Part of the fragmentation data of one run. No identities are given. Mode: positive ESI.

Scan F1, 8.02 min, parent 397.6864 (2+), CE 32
84.0442:0.19
86.0965:1.00
111.0805:0.11
132.1019:0.25
268.1923:0.16
269.1964:0.30
375.6892:0.13
379.2641:0.17
478.2039:0.13
506.1992:0.16

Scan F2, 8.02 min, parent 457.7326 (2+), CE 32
70.0655:0.22
72.0809:1.00
110.0715:0.24
201.1228:0.28
256.1292:0.32
403.2288:0.38
422.1981:0.22
440.2079:0.50
532.2708:0.52
631.3484:0.64

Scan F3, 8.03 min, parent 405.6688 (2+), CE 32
86.0965:0.29
261.5851:0.12
270.5919:0.09
304.1295:0.14
304.6237:0.18
318.6209:0.10
327.1317:0.81
327.6364:0.16
383.6736:1.00
384.1761:0.16

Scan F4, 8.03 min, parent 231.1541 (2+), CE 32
81.0699:0.30
84.0808:0.75
84.9597:0.34
109.0646:0.23
161.0491:0.31
192.1207:0.29
213.1437:0.67
213.6453:0.21
222.1493:1.00
222.6512:0.32

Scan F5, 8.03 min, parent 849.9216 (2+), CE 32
120.0809:0.91
129.1023:0.59
136.0759:0.42
243.1451:0.36
244.0920:0.32
389.2124:0.41
503.2567:0.50
666.3214:1.00
765.3883:0.49
849.9109:0.59

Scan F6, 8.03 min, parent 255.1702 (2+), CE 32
72.0808:0.14
83.0857:0.30
85.0285:0.26
93.0700:0.41
111.0806:0.39
114.1027:1.00
129.0911:0.24
255.1721:0.19
278.2119:0.59
337.2599:0.53

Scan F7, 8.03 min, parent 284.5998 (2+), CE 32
72.0809:0.49
84.0446:0.23
167.0652:0.17
180.5710:0.15
189.5765:0.26
239.6025:1.00
240.1037:0.22
253.5999:0.23
262.6051:0.62
284.6001:0.23

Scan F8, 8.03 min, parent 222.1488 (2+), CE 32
55.0545:0.03
81.0698:0.04
84.0808:0.12
131.0842:0.04
207.0337:0.06
213.1444:0.14
213.6442:0.04
224.9910:0.03
225.0431:1.00
227.0219:0.10

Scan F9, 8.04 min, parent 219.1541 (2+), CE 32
84.0808:0.34
130.0868:0.15
131.0855:0.28
139.0993:0.95
139.6007:0.15
153.0967:0.61
187.0019:0.29
201.1443:0.18
205.0122:1.00
210.1494:0.37

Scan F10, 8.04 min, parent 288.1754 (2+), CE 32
84.0810:0.28
87.0554:0.32
201.0809:0.68
217.6425:0.41
226.6478:1.00
227.1517:0.30
235.6542:0.26
243.0896:0.41
415.2893:0.20
461.3016:0.26

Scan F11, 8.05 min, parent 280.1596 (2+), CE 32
60.0449:0.58
104.1076:0.54
149.0237:0.25
221.0218:0.90
262.1499:0.27
270.6532:0.29
271.1570:0.89
271.6600:0.34
299.0628:1.00
408.2586:0.23

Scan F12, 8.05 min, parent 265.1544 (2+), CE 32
110.0717:0.49
170.9964:0.30
218.6325:0.30
220.9962:0.34
224.1426:0.28
232.6406:0.36
233.1472:0.95
255.6430:1.00
256.1484:0.51
408.2657:0.28

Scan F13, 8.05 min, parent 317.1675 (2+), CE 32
81.0700:0.19
107.0493:0.60
109.0642:0.12
110.0714:0.47
156.0767:0.28
285.1592:0.36
285.6635:0.14
294.1646:0.21
308.1622:1.00
308.6647:0.34

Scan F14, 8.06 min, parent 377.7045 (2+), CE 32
86.0965:0.16
110.0721:0.64
156.0769:1.00
215.5897:0.80
216.0923:0.16
227.5899:0.17
236.5955:0.61
359.6916:0.21
368.6964:0.26
377.7068:0.20

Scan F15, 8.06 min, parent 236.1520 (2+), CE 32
70.0653:0.18
114.1028:0.27
145.0864:0.14
175.1203:0.14
194.1243:0.14
214.1570:0.15
222.9745:0.15
223.0630:0.47
227.1473:0.30
236.1530:1.00

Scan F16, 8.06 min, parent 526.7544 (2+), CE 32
86.0968:0.37
98.0965:0.73
110.0715:1.00
197.1651:0.47
372.2175:0.51
465.3464:0.57
504.2383:0.43
504.7588:0.92
505.2593:0.47
509.3383:0.56

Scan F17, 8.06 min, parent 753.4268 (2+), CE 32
110.0716:0.34
129.1025:0.31
136.0755:0.09
186.1239:0.07
744.4133:0.11
753.4276:1.00
804.4283:0.06
889.5394:0.06
1016.5967:0.06
1087.6078:0.05

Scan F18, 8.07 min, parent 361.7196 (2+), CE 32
84.0809:0.29
86.0966:1.00
129.1012:0.11
132.1017:0.12
156.0782:0.11
352.2150:0.46
352.7180:0.22
353.2253:0.49
361.7232:0.12
590.3326:0.11

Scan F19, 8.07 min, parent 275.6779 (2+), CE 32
60.0446:1.00
84.0807:0.44
93.0696:0.21
260.9019:0.24
266.6736:0.31
275.6747:0.28
418.2977:0.22
422.2608:0.31
445.3062:0.34
463.3177:0.69

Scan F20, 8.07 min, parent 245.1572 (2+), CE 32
70.0653:0.21
81.0700:0.26
87.0790:0.14
114.1027:0.31
194.1236:0.20
227.1469:0.24
236.1521:1.00
236.6537:0.26
245.1608:0.29
260.2001:0.21

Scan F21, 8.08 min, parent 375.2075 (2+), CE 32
70.0651:0.05
84.0807:0.03
86.0962:0.10
110.0716:0.03
113.0714:0.05
132.1025:0.03
141.0671:0.03
175.1177:0.03
366.2064:0.04
375.2122:1.00

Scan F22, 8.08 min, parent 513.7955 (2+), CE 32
84.0809:0.35
86.0965:0.09
102.0550:0.12
129.1023:0.54
130.0865:0.10
197.1288:0.13
204.1345:0.26
240.1342:0.12
315.1662:0.10
513.7962:1.00

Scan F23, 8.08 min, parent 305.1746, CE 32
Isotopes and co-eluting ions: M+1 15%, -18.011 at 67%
117.0704:0.39
131.0857:0.35
143.0852:0.30
145.1022:0.25
218.8674:0.26
227.1458:0.26
241.1571:0.35
259.1702:0.47
269.1531:0.76
287.1648:1.00

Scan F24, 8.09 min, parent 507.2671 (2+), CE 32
72.0813:0.51
84.0446:0.30
84.0808:0.43
86.0972:0.36
110.0717:1.00
201.1244:0.43
203.1027:0.38
226.1555:0.47
489.2855:0.52
760.3815:0.43

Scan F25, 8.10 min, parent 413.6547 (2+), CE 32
84.0444:0.24
86.0965:1.00
101.0707:0.14
110.0717:0.21
132.1022:0.19
189.0170:0.15
269.5716:0.38
301.1405:0.55
334.1118:0.27
380.0664:0.12

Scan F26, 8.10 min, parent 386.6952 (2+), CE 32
84.0445:0.32
86.0965:1.00
101.0714:0.12
132.1022:0.38
141.0659:0.14
157.0617:0.08
227.1138:0.08
338.1454:0.13
400.1527:0.07
484.2135:0.07

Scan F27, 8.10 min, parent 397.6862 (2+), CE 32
84.0448:0.19
84.0810:0.19
86.0965:1.00
120.0810:0.85
129.1024:0.28
132.1023:0.31
204.1340:0.15
478.2048:0.17
506.1996:0.17
591.2813:0.13

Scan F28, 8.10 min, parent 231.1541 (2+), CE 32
84.0807:0.17
84.9600:0.23
153.0663:1.00
171.0125:0.17
183.9126:0.24
199.0239:0.23
203.0186:0.14
213.1402:0.18
217.0327:0.59
217.0763:0.18

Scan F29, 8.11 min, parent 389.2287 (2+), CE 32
84.0809:0.12
86.0964:0.13
120.0809:1.00
129.1022:0.37
165.1023:0.20
240.1346:0.13
260.1973:0.14
276.1344:0.15
389.2255:0.15
502.3228:0.11

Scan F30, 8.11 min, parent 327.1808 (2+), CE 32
103.0545:0.07
110.0715:0.20
272.1705:0.24
281.1750:0.13
295.1730:0.33
295.6707:0.17
304.1783:0.70
304.6792:0.25
318.1748:0.18
327.1809:1.00

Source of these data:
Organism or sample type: Homo sapiens
Instrument: Thermo Q Exactive HF-X Orbitrap
Sample: clinical group: low semen quality; birth outcome: Not-live birth; material: seminal plasma; seminal quality: LSQ; chromatography: Reversed phase; Acquity UPLC HSS T3 C18 (100 x 2.1mm, 1.8um)
Dataset: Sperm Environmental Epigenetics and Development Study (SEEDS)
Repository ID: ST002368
